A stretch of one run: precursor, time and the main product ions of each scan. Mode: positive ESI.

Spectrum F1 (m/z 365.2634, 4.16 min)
Peak m/z & intensity \\
348.130 & 150 \\
347.962 & 422 \\
347.247 & 164 \\
347.021 & 553 \\
346.058 & 1000 \\
342.875 & 263 \\
335.963 & 144 \\
335.053 & 169 \\
329.104 & 274 \\
328.061 & 146 \\
323.828 & 192 \\
321.082 & 212 \\
319.879 & 190 \\
319.100 & 146 \\
318.064 & 253 \\
299.992 & 164 \\
297.116 & 135 \\
279.007 & 184 \\
273.744 & 137 \\
239.037 & 151 \\
226.240 & 150 \\
151.959 & 159 \\

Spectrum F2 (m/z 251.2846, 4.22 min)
Peak m/z & intensity \\
234.132 & 56 \\
233.072 & 367 \\
232.116 & 28 \\
224.960 & 15 \\
223.062 & 30 \\
207.059 & 14 \\
206.054 & 117 \\
205.078 & 1000 \\
191.198 & 21 \\
191.019 & 33 \\
190.074 & 27 \\
189.011 & 29 \\
179.008 & 20 \\
177.029 & 18 \\
176.178 & 16 \\
174.101 & 19 \\
167.100 & 29 \\
160.127 & 15 \\
159.001 & 37 \\
147.099 & 17 \\
121.035 & 24 \\
103.102 & 16 \\

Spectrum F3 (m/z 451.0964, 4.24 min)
Peak m/z & intensity \\
441.895 & 33 \\
435.240 & 198 \\
434.073 & 98 \\
433.177 & 87 \\
432.225 & 56 \\
431.978 & 44 \\
430.803 & 25 \\
425.185 & 26 \\
422.014 & 58 \\
420.142 & 50 \\
419.107 & 29 \\
407.107 & 51 \\
406.271 & 33 \\
406.048 & 107 \\
387.064 & 41 \\
378.915 & 26 \\
320.096 & 35 \\
255.084 & 36 \\
238.069 & 164 \\
237.143 & 1000 \\
236.024 & 51 \\
226.265 & 33 \\

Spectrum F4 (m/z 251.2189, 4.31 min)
Peak m/z & intensity \\
234.180 & 137 \\
233.957 & 66 \\
233.097 & 1000 \\
232.229 & 76 \\
232.043 & 83 \\
231.230 & 62 \\
223.081 & 53 \\
221.080 & 70 \\
215.076 & 159 \\
211.991 & 72 \\
206.025 & 184 \\
205.125 & 969 \\
190.067 & 400 \\
187.078 & 161 \\
177.084 & 116 \\
175.131 & 67 \\
161.011 & 63 \\
160.176 & 72 \\
159.045 & 98 \\
149.064 & 73 \\
114.147 & 66 \\
109.990 & 59 \\

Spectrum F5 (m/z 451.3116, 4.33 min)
Peak m/z & intensity \\
435.280 & 1000 \\
434.865 & 137 \\
434.140 & 506 \\
433.061 & 397 \\
432.120 & 241 \\
422.126 & 348 \\
421.154 & 322 \\
419.922 & 171 \\
416.155 & 112 \\
408.028 & 134 \\
406.131 & 191 \\
405.026 & 146 \\
388.145 & 124 \\
367.243 & 108 \\
357.170 & 172 \\
336.040 & 318 \\
334.011 & 216 \\
283.998 & 107 \\
266.021 & 115 \\
265.080 & 166 \\
264.065 & 437 \\
226.223 & 123 \\

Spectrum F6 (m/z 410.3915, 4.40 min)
Peak m/z & intensity \\
393.098 & 252 \\
392.087 & 1000 \\
391.441 & 27 \\
391.207 & 57 \\
383.053 & 26 \\
382.085 & 51 \\
381.002 & 42 \\
380.114 & 87 \\
379.116 & 63 \\
367.043 & 36 \\
366.046 & 41 \\
365.042 & 29 \\
289.063 & 164 \\
288.082 & 971 \\
287.334 & 38 \\
283.186 & 30 \\
272.012 & 58 \\
271.032 & 164 \\
249.056 & 27 \\
202.071 & 97 \\
190.104 & 22 \\
158.088 & 22 \\

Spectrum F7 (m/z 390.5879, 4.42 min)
Peak m/z & intensity \\
376.046 & 45 \\
375.076 & 181 \\
374.087 & 35 \\
373.055 & 31 \\
372.075 & 62 \\
371.013 & 39 \\
363.976 & 28 \\
363.080 & 236 \\
362.094 & 1000 \\
361.079 & 27 \\
360.056 & 28 \\
349.109 & 45 \\
348.107 & 281 \\
347.110 & 859 \\
346.109 & 82 \\
334.049 & 40 \\
328.127 & 33 \\
292.072 & 62 \\
239.986 & 60 \\
223.014 & 31 \\
221.994 & 35 \\
219.072 & 26 \\

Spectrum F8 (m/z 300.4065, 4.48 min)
Peak m/z & intensity \\
283.172 & 43 \\
282.160 & 190 \\
281.063 & 24 \\
268.143 & 61 \\
240.167 & 96 \\
239.303 & 19 \\
225.233 & 53 \\
224.151 & 318 \\
198.190 & 36 \\
185.128 & 87 \\
184.127 & 1000 \\
179.146 & 41 \\
167.108 & 43 \\
166.126 & 75 \\
156.158 & 28 \\
151.160 & 34 \\
136.132 & 19 \\
124.044 & 17 \\
123.097 & 131 \\
119.053 & 17 \\
110.135 & 18 \\
109.088 & 23 \\

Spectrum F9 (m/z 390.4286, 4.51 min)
Peak m/z & intensity \\
388.685 & 98 \\
375.092 & 147 \\
374.016 & 106 \\
373.136 & 224 \\
372.128 & 509 \\
371.154 & 482 \\
366.379 & 96 \\
363.076 & 230 \\
362.067 & 1000 \\
361.069 & 128 \\
350.010 & 82 \\
348.085 & 381 \\
347.086 & 592 \\
344.036 & 91 \\
327.990 & 128 \\
316.116 & 93 \\
299.098 & 109 \\
260.964 & 88 \\
251.059 & 82 \\
243.085 & 83 \\
240.048 & 146 \\
149.077 & 167 \\

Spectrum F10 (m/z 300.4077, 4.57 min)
Peak m/z & intensity \\
283.122 & 64 \\
282.136 & 273 \\
281.082 & 111 \\
268.295 & 57 \\
255.168 & 32 \\
240.098 & 31 \\
238.038 & 29 \\
225.167 & 41 \\
224.168 & 283 \\
185.111 & 105 \\
184.106 & 1000 \\
183.013 & 30 \\
181.091 & 47 \\
180.104 & 30 \\
179.204 & 61 \\
167.151 & 71 \\
166.173 & 37 \\
165.973 & 48 \\
155.192 & 41 \\
140.120 & 58 \\
123.007 & 73 \\
109.091 & 34 \\

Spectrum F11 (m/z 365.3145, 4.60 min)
Peak m/z & intensity \\
361.760 & 123 \\
351.928 & 106 \\
349.096 & 132 \\
347.971 & 1000 \\
347.279 & 130 \\
346.997 & 330 \\
346.058 & 452 \\
341.979 & 194 \\
333.341 & 123 \\
322.951 & 143 \\
319.899 & 172 \\
317.868 & 165 \\
300.085 & 119 \\
279.019 & 425 \\
260.959 & 130 \\
253.032 & 119 \\
252.124 & 134 \\
238.053 & 117 \\
237.020 & 489 \\
229.292 & 110 \\
198.990 & 127 \\
191.197 & 123 \\

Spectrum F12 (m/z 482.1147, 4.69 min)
Peak m/z & intensity \\
466.186 & 62 \\
465.104 & 316 \\
464.143 & 1000 \\
463.103 & 57 \\
456.022 & 17 \\
455.090 & 16 \\
453.984 & 18 \\
452.115 & 16 \\
446.197 & 14 \\
445.070 & 13 \\
440.058 & 11 \\
438.089 & 29 \\
437.019 & 109 \\
436.194 & 22 \\
435.115 & 13 \\
419.082 & 31 \\
406.116 & 11 \\
360.117 & 13 \\
348.069 & 19 \\
335.025 & 13 \\
291.034 & 12 \\
269.196 & 35 \\

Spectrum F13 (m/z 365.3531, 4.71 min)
Peak m/z & intensity \\
363.713 & 142 \\
355.078 & 222 \\
349.215 & 343 \\
347.960 & 1000 \\
347.091 & 506 \\
346.045 & 222 \\
342.853 & 241 \\
339.118 & 182 \\
329.878 & 158 \\
329.100 & 171 \\
321.014 & 334 \\
320.097 & 208 \\
303.045 & 245 \\
302.118 & 128 \\
295.987 & 132 \\
279.018 & 151 \\
266.057 & 225 \\
260.928 & 156 \\
243.986 & 130 \\
237.092 & 178 \\
222.056 & 143 \\
207.178 & 162 \\

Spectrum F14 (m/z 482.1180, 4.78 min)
Peak m/z & intensity \\
473.738 & 66 \\
466.095 & 146 \\
465.107 & 468 \\
464.099 & 1000 \\
463.122 & 182 \\
454.941 & 62 \\
452.033 & 94 \\
451.112 & 76 \\
438.074 & 129 \\
437.093 & 113 \\
435.991 & 88 \\
422.151 & 81 \\
421.066 & 124 \\
420.082 & 90 \\
419.120 & 147 \\
390.158 & 59 \\
348.057 & 79 \\
338.999 & 59 \\
303.056 & 61 \\
299.974 & 99 \\
269.079 & 148 \\
261.011 & 57 \\

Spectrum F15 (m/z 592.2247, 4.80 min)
Peak m/z & intensity \\
576.161 & 186 \\
575.937 & 129 \\
575.197 & 1000 \\
574.082 & 305 \\
573.127 & 298 \\
572.112 & 99 \\
557.172 & 107 \\
556.039 & 141 \\
555.028 & 114 \\
548.072 & 162 \\
547.189 & 481 \\
545.101 & 88 \\
532.236 & 101 \\
530.108 & 206 \\
529.090 & 216 \\
512.101 & 104 \\
464.083 & 92 \\
354.111 & 115 \\
293.088 & 118 \\
292.057 & 315 \\
261.996 & 100 \\
261.066 & 780 \\

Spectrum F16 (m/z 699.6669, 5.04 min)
Peak m/z & intensity \\
682.792 & 366 \\
682.202 & 198 \\
681.796 & 1000 \\
681.079 & 61 \\
680.834 & 218 \\
680.200 & 77 \\
679.790 & 740 \\
676.991 & 67 \\
669.080 & 71 \\
664.120 & 92 \\
661.993 & 86 \\
655.070 & 67 \\
654.047 & 120 \\
652.581 & 69 \\
651.869 & 72 \\
639.073 & 62 \\
636.871 & 75 \\
636.044 & 163 \\
635.041 & 85 \\
593.242 & 69 \\
509.577 & 74 \\
501.057 & 70 \\

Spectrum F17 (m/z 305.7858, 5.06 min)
Peak m/z & intensity \\
304.122 & 40 \\
302.369 & 70 \\
288.975 & 112 \\
288.133 & 64 \\
287.747 & 44 \\
287.042 & 240 \\
286.126 & 43 \\
276.995 & 328 \\
275.961 & 210 \\
274.957 & 1000 \\
270.959 & 48 \\
262.115 & 46 \\
261.023 & 67 \\
251.135 & 37 \\
244.959 & 81 \\
240.922 & 35 \\
235.084 & 219 \\
233.018 & 35 \\
232.053 & 40 \\
208.960 & 38 \\
202.022 & 210 \\
165.048 & 82 \\

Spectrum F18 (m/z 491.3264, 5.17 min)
Peak m/z & intensity \\
483.558 & 185 \\
483.115 & 287 \\
475.189 & 258 \\
474.237 & 1000 \\
473.243 & 313 \\
473.047 & 933 \\
472.174 & 771 \\
460.128 & 270 \\
455.096 & 387 \\
454.167 & 217 \\
448.163 & 227 \\
446.055 & 231 \\
445.067 & 489 \\
444.059 & 171 \\
442.834 & 196 \\
437.166 & 182 \\
430.124 & 243 \\
426.978 & 248 \\
419.292 & 160 \\
355.962 & 172 \\
345.142 & 253 \\
277.038 & 186 \\

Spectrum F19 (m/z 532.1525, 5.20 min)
Peak m/z & intensity \\
522.421 & 171 \\
516.081 & 480 \\
515.150 & 775 \\
514.169 & 1000 \\
513.751 & 173 \\
513.163 & 710 \\
503.073 & 192 \\
497.221 & 172 \\
495.256 & 200 \\
494.997 & 264 \\
488.076 & 316 \\
485.891 & 249 \\
485.106 & 426 \\
473.251 & 181 \\
472.188 & 254 \\
470.185 & 230 \\
445.019 & 171 \\
405.063 & 236 \\
404.136 & 177 \\
403.134 & 240 \\
400.236 & 456 \\
382.156 & 340 \\

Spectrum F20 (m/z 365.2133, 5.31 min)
Peak m/z & intensity \\
348.152 & 235 \\
347.043 & 748 \\
346.679 & 77 \\
346.138 & 109 \\
345.191 & 126 \\
330.072 & 103 \\
329.073 & 503 \\
323.890 & 67 \\
320.015 & 166 \\
319.061 & 173 \\
295.099 & 338 \\
292.109 & 77 \\
291.082 & 456 \\
279.014 & 124 \\
253.009 & 1000 \\
240.022 & 72 \\
235.067 & 77 \\
221.044 & 567 \\
209.012 & 449 \\
190.053 & 70 \\
183.200 & 85 \\
179.041 & 225 \\

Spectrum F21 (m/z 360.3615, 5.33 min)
Peak m/z & intensity \\
344.007 & 122 \\
343.418 & 30 \\
343.021 & 1000 \\
342.270 & 105 \\
341.950 & 43 \\
341.233 & 113 \\
326.064 & 75 \\
325.058 & 528 \\
315.054 & 22 \\
314.146 & 24 \\
307.048 & 47 \\
287.074 & 17 \\
267.279 & 17 \\
257.076 & 88 \\
231.058 & 20 \\
215.097 & 24 \\
213.057 & 117 \\
199.123 & 21 \\
197.148 & 18 \\
185.048 & 19 \\
183.011 & 19 \\
111.083 & 88 \\

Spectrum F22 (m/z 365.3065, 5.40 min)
Peak m/z & intensity \\
360.094 & 209 \\
348.139 & 495 \\
347.170 & 1000 \\
346.074 & 534 \\
343.651 & 172 \\
342.336 & 190 \\
337.020 & 227 \\
331.022 & 154 \\
329.084 & 180 \\
324.012 & 138 \\
319.880 & 160 \\
318.245 & 128 \\
318.039 & 129 \\
307.712 & 159 \\
306.009 & 144 \\
300.170 & 317 \\
268.070 & 163 \\
264.804 & 172 \\
253.043 & 200 \\
225.022 & 134 \\
204.065 & 155 \\
149.111 & 130 \\

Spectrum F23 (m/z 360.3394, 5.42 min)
Peak m/z & intensity \\
344.194 & 105 \\
343.019 & 1000 \\
342.360 & 60 \\
342.099 & 170 \\
341.297 & 323 \\
331.113 & 75 \\
326.044 & 200 \\
325.147 & 84 \\
325.037 & 581 \\
323.842 & 54 \\
323.246 & 49 \\
315.052 & 60 \\
299.922 & 55 \\
282.841 & 79 \\
280.005 & 45 \\
228.985 & 85 \\
220.999 & 54 \\
215.050 & 63 \\
213.083 & 141 \\
196.933 & 98 \\
155.123 & 44 \\
110.986 & 81 \\

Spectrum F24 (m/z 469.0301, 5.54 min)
Peak m/z & intensity \\
452.075 & 273 \\
451.760 & 25 \\
451.089 & 1000 \\
450.127 & 106 \\
449.091 & 293 \\
437.180 & 30 \\
433.129 & 72 \\
424.105 & 34 \\
423.162 & 47 \\
421.112 & 30 \\
406.196 & 25 \\
383.045 & 30 \\
366.143 & 39 \\
365.082 & 131 \\
363.028 & 29 \\
347.076 & 42 \\
336.070 & 29 \\
335.197 & 44 \\
324.063 & 31 \\
323.063 & 106 \\
321.058 & 40 \\
237.079 & 166 \\

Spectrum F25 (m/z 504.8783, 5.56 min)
Peak m/z & intensity \\
488.125 & 500 \\
487.169 & 1000 \\
486.181 & 260 \\
485.125 & 456 \\
474.022 & 100 \\
471.139 & 66 \\
470.017 & 82 \\
469.185 & 312 \\
468.101 & 76 \\
467.119 & 99 \\
462.996 & 55 \\
462.000 & 57 \\
460.035 & 74 \\
459.198 & 82 \\
444.139 & 69 \\
442.127 & 86 \\
441.163 & 198 \\
423.241 & 73 \\
379.137 & 62 \\
372.041 & 78 \\
329.192 & 109 \\
299.045 & 62 \\

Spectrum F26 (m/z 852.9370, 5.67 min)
Peak m/z & intensity \\
708.402 & 229 \\
707.385 & 1000 \\
706.386 & 706 \\
400.222 & 55 \\
399.265 & 112 \\
398.488 & 62 \\
398.281 & 224 \\

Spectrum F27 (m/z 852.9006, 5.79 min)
Peak m/z & intensity \\
851.389 & 72 \\
850.476 & 75 \\
708.381 & 448 \\
707.370 & 1000 \\
706.393 & 921 \\
440.653 & 50 \\
399.400 & 207 \\
398.295 & 284 \\
381.320 & 50 \\
380.311 & 114 \\

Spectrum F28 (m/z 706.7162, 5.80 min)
Peak m/z & intensity \\
690.235 & 74 \\
689.399 & 49 \\
687.933 & 68 \\
687.042 & 114 \\
662.024 & 75 \\
642.999 & 52 \\
594.991 & 64 \\
563.030 & 52 \\
562.384 & 335 \\
561.273 & 635 \\
560.264 & 1000 \\
523.149 & 63 \\
517.553 & 52 \\
491.166 & 72 \\
490.961 & 56 \\
400.314 & 58 \\
399.323 & 300 \\
398.394 & 103 \\
398.270 & 405 \\
380.316 & 104 \\
349.043 & 70 \\
237.057 & 96 \\

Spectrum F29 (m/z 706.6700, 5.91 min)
Peak m/z & intensity \\
690.135 & 486 \\
689.244 & 541 \\
688.950 & 179 \\
688.401 & 253 \\
688.052 & 569 \\
687.255 & 230 \\
687.089 & 521 \\
670.192 & 282 \\
668.886 & 177 \\
661.233 & 229 \\
659.056 & 338 \\
658.111 & 226 \\
562.307 & 216 \\
561.339 & 731 \\
560.333 & 1000 \\
486.035 & 199 \\
423.082 & 217 \\
399.327 & 190 \\
398.279 & 746 \\
380.272 & 187 \\
349.105 & 163 \\
307.068 & 211 \\

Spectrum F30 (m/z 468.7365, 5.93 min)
Peak m/z & intensity \\
452.127 & 242 \\
451.095 & 1000 \\
450.116 & 196 \\
449.105 & 640 \\
434.164 & 43 \\
433.131 & 59 \\
431.151 & 33 \\
421.144 & 24 \\
405.091 & 41 \\
383.137 & 34 \\
365.077 & 43 \\
363.075 & 51 \\
341.065 & 25 \\
336.102 & 27 \\
327.013 & 46 \\
323.066 & 62 \\
321.105 & 40 \\
307.100 & 46 \\
252.921 & 36 \\
238.027 & 33 \\
237.024 & 110 \\
235.045 & 82 \\

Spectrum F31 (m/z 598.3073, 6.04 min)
Peak m/z & intensity \\
581.006 & 149 \\
580.102 & 45 \\
579.928 & 215 \\
579.025 & 34 \\
485.161 & 41 \\
484.045 & 176 \\
483.531 & 56 \\
483.032 & 1000 \\
482.081 & 40 \\
466.059 & 121 \\
465.084 & 398 \\
464.671 & 36 \\
443.075 & 90 \\
442.161 & 49 \\
442.011 & 205 \\
441.748 & 84 \\
441.253 & 50 \\
424.038 & 74 \\
358.212 & 34 \\
328.065 & 43 \\
327.033 & 74 \\
296.031 & 105 \\

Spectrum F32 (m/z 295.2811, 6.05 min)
Peak m/z & intensity \\
283.300 & 21 \\
278.083 & 235 \\
277.131 & 1000 \\
276.053 & 21 \\
274.942 & 34 \\
273.193 & 18 \\
272.998 & 31 \\
268.109 & 64 \\
267.871 & 30 \\
266.994 & 29 \\
248.166 & 31 \\
247.928 & 28 \\
239.926 & 64 \\
235.959 & 21 \\
235.116 & 24 \\
223.236 & 30 \\
196.178 & 28 \\
181.036 & 194 \\
180.068 & 33 \\
179.002 & 250 \\
160.959 & 27 \\
110.147 & 18 \\

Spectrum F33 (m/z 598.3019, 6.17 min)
Peak m/z & intensity \\
582.079 & 69 \\
581.112 & 254 \\
580.820 & 96 \\
580.054 & 642 \\
579.158 & 373 \\
565.148 & 179 \\
562.046 & 78 \\
552.067 & 68 \\
484.068 & 345 \\
483.767 & 138 \\
483.033 & 1000 \\
482.056 & 126 \\
466.112 & 208 \\
465.097 & 336 \\
442.916 & 72 \\
442.005 & 404 \\
441.519 & 76 \\
441.177 & 70 \\
424.126 & 99 \\
328.003 & 77 \\
327.045 & 73 \\
295.998 & 88 \\

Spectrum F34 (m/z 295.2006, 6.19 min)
Peak m/z & intensity \\
278.095 & 149 \\
277.711 & 183 \\
277.117 & 1000 \\
276.789 & 121 \\
276.071 & 262 \\
275.242 & 218 \\
267.964 & 154 \\
267.049 & 197 \\
257.264 & 128 \\
251.137 & 135 \\
250.126 & 148 \\
247.991 & 128 \\
241.147 & 143 \\
240.305 & 120 \\
225.073 & 150 \\
222.803 & 129 \\
221.067 & 137 \\
181.154 & 240 \\
179.152 & 122 \\
178.999 & 440 \\
121.127 & 214 \\
105.143 & 136 \\

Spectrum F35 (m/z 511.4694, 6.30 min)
Peak m/z & intensity \\
495.211 & 373 \\
494.128 & 374 \\
493.198 & 469 \\
492.200 & 225 \\
491.725 & 67 \\
485.172 & 65 \\
480.054 & 84 \\
475.116 & 64 \\
474.149 & 118 \\
467.069 & 52 \\
466.075 & 117 \\
465.261 & 135 \\
453.160 & 73 \\
452.033 & 64 \\
449.126 & 51 \\
436.094 & 52 \\
434.098 & 56 \\
423.137 & 57 \\
404.185 & 121 \\
403.158 & 1000 \\
214.971 & 57 \\
199.088 & 51 \\

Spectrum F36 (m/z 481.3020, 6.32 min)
Peak m/z & intensity \\
470.856 & 84 \\
465.158 & 194 \\
464.316 & 77 \\
464.164 & 633 \\
463.131 & 1000 \\
462.189 & 360 \\
453.071 & 148 \\
452.267 & 105 \\
450.055 & 97 \\
448.051 & 99 \\
445.175 & 205 \\
435.251 & 89 \\
425.150 & 76 \\
423.002 & 94 \\
407.980 & 78 \\
392.200 & 72 \\
377.061 & 210 \\
353.062 & 148 \\
339.132 & 76 \\
321.156 & 138 \\
291.059 & 73 \\
249.070 & 92 \\

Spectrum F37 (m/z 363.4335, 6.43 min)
Peak m/z & intensity \\
346.179 & 229 \\
345.196 & 1000 \\
344.254 & 30 \\
344.016 & 38 \\
333.247 & 62 \\
329.114 & 27 \\
327.186 & 261 \\
309.151 & 56 \\
237.231 & 36 \\
235.151 & 33 \\
223.153 & 38 \\
221.106 & 31 \\
217.145 & 85 \\
209.061 & 99 \\
205.162 & 34 \\
202.071 & 38 \\
195.082 & 59 \\
191.052 & 26 \\
187.162 & 120 \\
179.081 & 27 \\
175.181 & 28 \\
109.128 & 26 \\

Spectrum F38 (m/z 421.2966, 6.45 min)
Peak m/z & intensity \\
405.231 & 36 \\
404.156 & 218 \\
403.195 & 1000 \\
402.246 & 95 \\
401.078 & 27 \\
392.186 & 16 \\
391.092 & 41 \\
389.110 & 21 \\
386.221 & 48 \\
385.214 & 149 \\
373.148 & 21 \\
359.201 & 32 \\
357.226 & 17 \\
341.230 & 27 \\
333.145 & 41 \\
331.143 & 28 \\
321.158 & 21 \\
320.088 & 21 \\
303.163 & 19 \\
230.055 & 17 \\
220.005 & 27 \\
202.102 & 17 \\

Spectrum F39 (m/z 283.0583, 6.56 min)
Peak m/z & intensity \\
266.174 & 75 \\
265.164 & 1000 \\
263.106 & 91 \\
248.181 & 28 \\
247.140 & 262 \\
227.134 & 36 \\
220.152 & 33 \\
219.129 & 481 \\
209.170 & 99 \\
205.133 & 30 \\
191.154 & 118 \\
181.114 & 60 \\
177.065 & 67 \\
167.129 & 52 \\
161.161 & 30 \\
155.038 & 122 \\
153.044 & 47 \\
151.155 & 47 \\
149.157 & 60 \\
137.153 & 38 \\
127.152 & 62 \\
125.005 & 36 \\

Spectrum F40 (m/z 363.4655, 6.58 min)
Peak m/z & intensity \\
347.103 & 36 \\
346.169 & 112 \\
345.198 & 1000 \\
344.153 & 214 \\
333.224 & 46 \\
328.242 & 38 \\
327.278 & 43 \\
327.149 & 164 \\
326.090 & 39 \\
320.991 & 38 \\
317.132 & 62 \\
309.130 & 51 \\
237.045 & 47 \\
223.175 & 39 \\
219.138 & 45 \\
217.195 & 70 \\
209.109 & 101 \\
202.086 & 39 \\
189.109 & 62 \\
171.214 & 45 \\
135.108 & 32 \\
107.127 & 38 \\

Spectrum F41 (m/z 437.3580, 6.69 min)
Peak m/z & intensity \\
419.104 & 64 \\
394.107 & 39 \\
393.042 & 37 \\
352.059 & 71 \\
351.113 & 397 \\
334.124 & 79 \\
333.126 & 601 \\
326.131 & 99 \\
325.099 & 435 \\
324.013 & 21 \\
322.101 & 19 \\
309.149 & 37 \\
308.165 & 36 \\
307.089 & 130 \\
302.068 & 19 \\
286.337 & 16 \\
283.927 & 26 \\
241.144 & 26 \\
240.078 & 221 \\
239.061 & 1000 \\
229.074 & 22 \\
221.050 & 282 \\

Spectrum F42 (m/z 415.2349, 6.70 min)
Peak m/z & intensity \\
398.078 & 150 \\
397.085 & 1000 \\
396.187 & 25 \\
378.050 & 19 \\
329.061 & 85 \\
312.079 & 40 \\
311.101 & 131 \\
303.122 & 13 \\
286.091 & 28 \\
285.060 & 110 \\
284.747 & 93 \\
207.144 & 10 \\
200.101 & 19 \\
199.067 & 99 \\
181.086 & 26 \\
173.091 & 21 \\
156.082 & 18 \\

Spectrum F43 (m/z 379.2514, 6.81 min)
Peak m/z & intensity \\
362.202 & 221 \\
361.186 & 1000 \\
344.210 & 44 \\
343.171 & 213 \\
325.165 & 39 \\
319.163 & 57 \\
317.171 & 41 \\
308.240 & 32 \\
307.159 & 80 \\
225.039 & 41 \\
221.195 & 91 \\
203.166 & 126 \\
195.058 & 35 \\
193.119 & 33 \\
183.125 & 56 \\
181.076 & 48 \\
179.131 & 68 \\
169.133 & 67 \\
163.066 & 30 \\
153.128 & 44 \\
151.133 & 59 \\
137.054 & 50 \\

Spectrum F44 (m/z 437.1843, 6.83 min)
Peak m/z & intensity \\
420.193 & 73 \\
419.200 & 186 \\
418.174 & 274 \\
417.180 & 585 \\
408.186 & 64 \\
407.171 & 109 \\
401.210 & 71 \\
399.110 & 81 \\
392.069 & 105 \\
389.262 & 88 \\
363.183 & 117 \\
352.103 & 224 \\
351.113 & 1000 \\
349.066 & 58 \\
333.113 & 268 \\
325.119 & 96 \\
307.069 & 81 \\
277.150 & 148 \\
247.070 & 118 \\
239.089 & 311 \\
221.128 & 74 \\
179.146 & 276 \\

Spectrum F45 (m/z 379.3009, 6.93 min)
Peak m/z & intensity \\
362.185 & 224 \\
361.196 & 1000 \\
360.181 & 236 \\
359.155 & 211 \\
344.213 & 51 \\
343.216 & 277 \\
337.123 & 67 \\
325.182 & 96 \\
318.199 & 67 \\
317.211 & 352 \\
315.249 & 53 \\
308.136 & 44 \\
307.139 & 98 \\
249.033 & 49 \\
225.037 & 56 \\
221.201 & 47 \\
209.138 & 55 \\
203.155 & 106 \\
195.092 & 90 \\
183.136 & 56 \\
181.142 & 105 \\
169.131 & 104 \\

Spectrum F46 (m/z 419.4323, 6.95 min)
Peak m/z & intensity \\
403.258 & 52 \\
402.175 & 244 \\
401.203 & 1000 \\
400.208 & 88 \\
391.163 & 32 \\
390.079 & 25 \\
389.232 & 92 \\
384.142 & 34 \\
383.136 & 134 \\
375.241 & 36 \\
361.162 & 65 \\
359.198 & 53 \\
357.194 & 33 \\
347.147 & 64 \\
333.266 & 31 \\
332.145 & 30 \\
331.205 & 55 \\
329.128 & 26 \\
320.113 & 156 \\
319.303 & 24 \\
318.201 & 29 \\
277.170 & 47 \\

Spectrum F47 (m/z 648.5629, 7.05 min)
Peak m/z & intensity \\
632.171 & 159 \\
631.168 & 204 \\
630.903 & 109 \\
630.275 & 82 \\
620.309 & 50 \\
618.152 & 86 \\
617.046 & 49 \\
522.013 & 72 \\
521.100 & 113 \\
520.007 & 81 \\
488.970 & 70 \\
460.083 & 62 \\
446.137 & 57 \\
393.915 & 78 \\
392.882 & 232 \\
391.954 & 1000 \\
364.931 & 133 \\
361.923 & 70 \\
335.933 & 52 \\
334.973 & 122 \\
280.922 & 50 \\
212.960 & 56 \\

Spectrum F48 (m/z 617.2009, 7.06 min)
Peak m/z & intensity \\
602.226 & 11 \\
600.238 & 25 \\
599.067 & 13 \\
598.262 & 15 \\
582.294 & 19 \\
556.130 & 10 \\
490.970 & 14 \\
467.179 & 12 \\
466.678 & 12 \\
321.124 & 138 \\
320.100 & 1000 \\
319.127 & 110 \\
291.088 & 10 \\
290.085 & 61 \\
233.084 & 11 \\

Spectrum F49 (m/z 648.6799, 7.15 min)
Peak m/z & intensity \\
632.190 & 346 \\
631.182 & 350 \\
630.187 & 360 \\
629.153 & 144 \\
620.232 & 737 \\
618.211 & 250 \\
602.145 & 168 \\
600.193 & 151 \\
588.149 & 116 \\
548.186 & 474 \\
537.216 & 254 \\
523.109 & 131 \\
522.088 & 668 \\
521.084 & 1000 \\
520.109 & 126 \\
518.136 & 339 \\
491.041 & 149 \\
490.087 & 195 \\
434.148 & 215 \\
392.005 & 142 \\
353.138 & 152 \\
336.078 & 187 \\

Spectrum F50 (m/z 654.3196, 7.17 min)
Peak m/z & intensity \\
637.278 & 757 \\
636.179 & 720 \\
635.229 & 1000 \\
625.232 & 175 \\
624.246 & 211 \\
621.279 & 169 \\
606.317 & 299 \\
605.122 & 237 \\
593.170 & 192 \\
592.096 & 221 \\
591.213 & 153 \\
561.246 & 161 \\
507.196 & 133 \\
357.087 & 557 \\
355.091 & 508 \\
354.060 & 247 \\
353.078 & 381 \\
338.147 & 198 \\
337.036 & 195 \\
325.033 & 183 \\
324.138 & 202 \\
323.109 & 160 \\

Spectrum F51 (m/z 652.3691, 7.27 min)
Peak m/z & intensity \\
635.183 & 642 \\
634.195 & 1000 \\
633.235 & 802 \\
632.196 & 286 \\
621.248 & 96 \\
620.175 & 111 \\
617.257 & 123 \\
616.203 & 196 \\
615.217 & 93 \\
614.239 & 98 \\
609.194 & 92 \\
608.086 & 141 \\
607.168 & 169 \\
606.074 & 99 \\
591.231 & 109 \\
590.168 & 193 \\
588.165 & 98 \\
447.073 & 93 \\
366.135 & 100 \\
357.142 & 127 \\
355.199 & 192 \\
353.123 & 90 \\

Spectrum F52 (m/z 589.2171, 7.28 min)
Peak m/z & intensity \\
572.257 & 53 \\
571.263 & 150 \\
570.267 & 61 \\
569.251 & 77 \\
553.243 & 53 \\
531.297 & 40 \\
529.351 & 39 \\
528.319 & 130 \\
527.276 & 326 \\
509.324 & 103 \\
501.309 & 57 \\
499.185 & 36 \\
483.270 & 86 \\
459.346 & 38 \\
389.290 & 52 \\
309.148 & 36 \\
308.107 & 177 \\
307.125 & 1000 \\
305.141 & 118 \\
251.038 & 86 \\
223.051 & 48 \\
222.039 & 42 \\

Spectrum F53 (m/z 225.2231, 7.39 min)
Peak m/z & intensity \\
211.082 & 72 \\
210.147 & 68 \\
208.145 & 73 \\
207.107 & 546 \\
205.165 & 993 \\
200.991 & 68 \\
189.216 & 729 \\
188.898 & 138 \\
187.210 & 194 \\
181.116 & 142 \\
178.021 & 74 \\
177.101 & 1000 \\
169.189 & 109 \\
165.001 & 298 \\
163.022 & 137 \\
154.062 & 60 \\
151.168 & 266 \\
140.896 & 180 \\
136.116 & 56 \\
135.118 & 100 \\
121.116 & 249 \\
111.043 & 79 \\

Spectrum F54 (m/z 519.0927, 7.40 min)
Peak m/z & intensity \\
502.114 & 239 \\
501.133 & 1000 \\
500.744 & 148 \\
500.289 & 135 \\
499.265 & 303 \\
493.157 & 48 \\
489.239 & 47 \\
471.274 & 84 \\
461.323 & 123 \\
459.203 & 90 \\
458.046 & 47 \\
457.329 & 163 \\
455.212 & 78 \\
393.135 & 50 \\
389.177 & 93 \\
349.115 & 47 \\
306.172 & 87 \\
305.197 & 522 \\
304.168 & 59 \\
303.211 & 315 \\
237.129 & 505 \\
235.130 & 100 \\

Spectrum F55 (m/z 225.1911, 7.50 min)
Peak m/z & intensity \\
210.930 & 80 \\
209.116 & 69 \\
207.082 & 603 \\
206.144 & 180 \\
205.259 & 168 \\
205.150 & 1000 \\
189.119 & 99 \\
186.998 & 56 \\
181.115 & 93 \\
179.112 & 216 \\
178.120 & 111 \\
177.045 & 258 \\
164.052 & 58 \\
163.114 & 153 \\
153.051 & 57 \\
151.122 & 321 \\
149.085 & 147 \\
129.116 & 99 \\
119.111 & 70 \\
113.147 & 102 \\
111.074 & 73 \\
107.042 & 124 \\

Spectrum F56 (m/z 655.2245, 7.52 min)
Peak m/z & intensity \\
638.155 & 156 \\
637.208 & 297 \\
636.897 & 98 \\
636.251 & 458 \\
635.191 & 240 \\
623.200 & 80 \\
618.150 & 109 \\
611.164 & 191 \\
610.255 & 357 \\
609.209 & 909 \\
593.193 & 112 \\
592.229 & 197 \\
591.197 & 87 \\
581.129 & 152 \\
580.143 & 93 \\
359.157 & 165 \\
358.175 & 125 \\
357.101 & 1000 \\
356.113 & 239 \\
355.133 & 438 \\
353.123 & 81 \\
310.084 & 205 \\

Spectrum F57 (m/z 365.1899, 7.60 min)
Peak m/z & intensity \\
348.207 & 178 \\
347.207 & 1000 \\
345.234 & 89 \\
330.232 & 47 \\
329.209 & 210 \\
317.180 & 47 \\
311.251 & 59 \\
277.151 & 35 \\
237.153 & 59 \\
221.094 & 37 \\
219.184 & 118 \\
209.115 & 104 \\
207.143 & 38 \\
203.170 & 34 \\
197.109 & 35 \\
195.107 & 250 \\
190.165 & 35 \\
189.144 & 107 \\
187.196 & 44 \\
151.181 & 42 \\
149.140 & 61 \\
135.115 & 58 \\

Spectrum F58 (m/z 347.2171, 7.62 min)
Peak m/z & intensity \\
330.242 & 154 \\
329.234 & 1000 \\
311.199 & 71 \\
293.185 & 43 \\
223.116 & 73 \\
219.169 & 133 \\
209.121 & 102 \\
203.130 & 47 \\
195.090 & 112 \\
190.194 & 94 \\
189.180 & 837 \\
187.169 & 40 \\
177.163 & 93 \\
173.113 & 36 \\
163.126 & 58 \\
161.180 & 44 \\
153.124 & 41 \\
147.166 & 158 \\
141.153 & 49 \\
135.156 & 49 \\
133.177 & 83 \\
119.142 & 82 \\

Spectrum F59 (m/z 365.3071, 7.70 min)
Peak m/z & intensity \\
348.220 & 180 \\
347.242 & 1000 \\
346.192 & 52 \\
345.259 & 41 \\
330.174 & 45 \\
329.230 & 219 \\
237.143 & 66 \\
223.080 & 34 \\
219.131 & 71 \\
209.109 & 92 \\
207.089 & 27 \\
196.045 & 30 \\
195.077 & 239 \\
189.204 & 73 \\
177.118 & 48 \\
161.158 & 30 \\
155.101 & 29 \\
153.067 & 29 \\
151.127 & 32 \\
149.154 & 28 \\
147.086 & 32 \\
135.176 & 34 \\

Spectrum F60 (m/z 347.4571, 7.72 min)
Peak m/z & intensity \\
330.219 & 241 \\
329.195 & 1000 \\
328.146 & 55 \\
311.211 & 104 \\
224.140 & 48 \\
223.124 & 114 \\
219.220 & 131 \\
209.077 & 47 \\
203.185 & 36 \\
195.095 & 83 \\
190.150 & 88 \\
189.158 & 590 \\
187.180 & 48 \\
175.183 & 37 \\
165.120 & 44 \\
153.097 & 48 \\
149.134 & 48 \\
147.114 & 60 \\
133.141 & 48 \\
121.161 & 37 \\
119.133 & 45 \\
107.110 & 54 \\

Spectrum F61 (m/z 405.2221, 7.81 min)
Peak m/z & intensity \\
389.192 & 36 \\
388.195 & 206 \\
387.216 & 563 \\
386.221 & 234 \\
385.201 & 1000 \\
376.251 & 17 \\
375.250 & 25 \\
373.204 & 36 \\
371.126 & 37 \\
370.145 & 16 \\
369.194 & 65 \\
368.271 & 29 \\
367.182 & 100 \\
359.235 & 23 \\
345.213 & 19 \\
343.242 & 27 \\
317.118 & 18 \\
305.247 & 29 \\
303.272 & 21 \\
302.079 & 22 \\
257.212 & 20 \\
202.242 & 15 \\

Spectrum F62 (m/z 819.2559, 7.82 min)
Peak m/z & intensity \\
801.277 & 230 \\
800.316 & 392 \\
799.297 & 416 \\
798.893 & 89 \\
798.310 & 590 \\
798.000 & 197 \\
782.269 & 106 \\
781.294 & 95 \\
780.241 & 146 \\
439.163 & 285 \\
438.155 & 188 \\
437.161 & 1000 \\
436.172 & 357 \\
435.161 & 292 \\
421.206 & 86 \\
420.157 & 89 \\
419.171 & 209 \\
418.149 & 207 \\
417.149 & 162 \\
416.135 & 167 \\
401.151 & 76 \\
336.144 & 91 \\

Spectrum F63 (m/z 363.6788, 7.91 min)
Peak m/z & intensity \\
347.197 & 67 \\
346.204 & 218 \\
345.214 & 1000 \\
344.187 & 46 \\
327.223 & 223 \\
319.226 & 64 \\
317.202 & 50 \\
303.237 & 143 \\
299.228 & 48 \\
285.197 & 52 \\
249.120 & 58 \\
235.049 & 64 \\
217.100 & 47 \\
211.079 & 104 \\
195.111 & 60 \\
193.098 & 64 \\
189.134 & 77 \\
187.125 & 65 \\
177.168 & 101 \\
175.163 & 46 \\
169.100 & 47 \\
165.077 & 53 \\

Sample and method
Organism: Fungi
MS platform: amaZon X
Preparation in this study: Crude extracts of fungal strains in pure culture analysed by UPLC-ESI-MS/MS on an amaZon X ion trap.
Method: UPLC-ESI-MS/MS, amaZon X
Setting: root endosphere isolate
Material: crude extract of pure fungal culture
Title: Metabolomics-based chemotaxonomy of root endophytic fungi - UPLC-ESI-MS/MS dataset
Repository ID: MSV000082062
